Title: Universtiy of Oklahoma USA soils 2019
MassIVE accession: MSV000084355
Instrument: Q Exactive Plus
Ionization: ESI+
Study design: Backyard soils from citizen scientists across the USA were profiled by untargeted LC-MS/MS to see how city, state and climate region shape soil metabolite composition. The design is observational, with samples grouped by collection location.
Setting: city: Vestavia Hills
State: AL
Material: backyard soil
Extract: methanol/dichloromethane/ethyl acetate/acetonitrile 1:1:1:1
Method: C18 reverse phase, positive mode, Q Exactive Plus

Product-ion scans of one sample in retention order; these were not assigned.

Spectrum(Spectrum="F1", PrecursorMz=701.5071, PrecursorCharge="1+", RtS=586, mz=[70.9668,70.9700,125.9021,203.2420,302.1718,305.9935,320.1094,320.1818,347.1953,348.1775,375.1907,376.1740,394.8422,431.2522,459.3208,487.3134,557.2075,589.3832,701.5074], height=[2,4,2,2,4,2,2,3,9,3,15,3,2,4,19,2,2,3,100])

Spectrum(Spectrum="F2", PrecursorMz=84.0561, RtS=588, mz=[56.0502,57.0536,67.0297,67.0549,84.0563], height=[54,100,3,2,53])

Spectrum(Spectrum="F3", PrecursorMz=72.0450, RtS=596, mz=[53.0393,54.0345,55.0185,55.0549,56.0502,57.0580,72.0449], height=[5,6,13,100,6,37,58])

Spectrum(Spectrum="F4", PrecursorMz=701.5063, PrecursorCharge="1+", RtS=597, mz=[126.1171,246.1104,302.1724,320.1824,339.2105,348.1747,375.1906,376.1714,414.2686,431.2467,459.3187,487.3157,589.3860,677.4645,701.5052], height=[2,2,2,2,2,2,11,4,2,3,13,3,3,2,100])

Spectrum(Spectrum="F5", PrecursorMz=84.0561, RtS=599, mz=[56.0502,57.0535,67.0298,67.0548,84.0562], height=[54,100,3,3,59])

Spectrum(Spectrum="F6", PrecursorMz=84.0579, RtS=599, mz=[56.0502,57.0535,67.0296,67.0548,84.0562], height=[54,100,3,3,60])

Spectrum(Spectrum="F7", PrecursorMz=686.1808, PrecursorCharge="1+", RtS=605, mz=[73.0474,91.0577,114.0735,167.0557,223.0633,225.0425,227.0216,266.9982,268.9773,281.0490,283.0302,285.0091,297.0826,299.0610,322.0787,355.0253,355.0689,355.1111,359.0273,371.1007,373.0838,429.0877], height=[30,66,30,9,44,95,20,19,18,17,21,35,16,87,3,4,100,4,8,33,5,20])

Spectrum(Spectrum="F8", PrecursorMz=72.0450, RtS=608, mz=[53.0393,54.0346,55.0186,55.0549,56.0502,57.0580,70.0657,72.0449], height=[5,5,12,100,6,36,4,57])

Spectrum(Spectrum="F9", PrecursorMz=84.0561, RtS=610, mz=[56.0502,57.0535,67.0296,67.0548,84.0562], height=[53,100,3,4,67])

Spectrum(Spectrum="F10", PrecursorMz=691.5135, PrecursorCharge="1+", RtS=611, mz=[89.0388,117.0335,145.0282,149.0595,177.0545,186.0551], height=[7,19,50,8,100,8])

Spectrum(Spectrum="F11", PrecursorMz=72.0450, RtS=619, mz=[53.0393,54.0345,55.0186,55.0549,56.0502,57.0580,70.0657,72.0449], height=[4,4,15,100,10,44,6,45])

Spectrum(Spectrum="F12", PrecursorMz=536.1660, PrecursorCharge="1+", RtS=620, mz=[69.9614,69.9656,73.0473,91.0578,114.0735,149.0448,167.0551,190.0710,223.0645,225.0421,239.0950,266.9982,281.0499,283.0295,285.0100,299.0610,322.0775,344.9767,359.0276,415.0378,503.1055], height=[3,10,19,38,10,19,39,8,2,8,8,15,14,20,2,100,7,15,8,20,11])
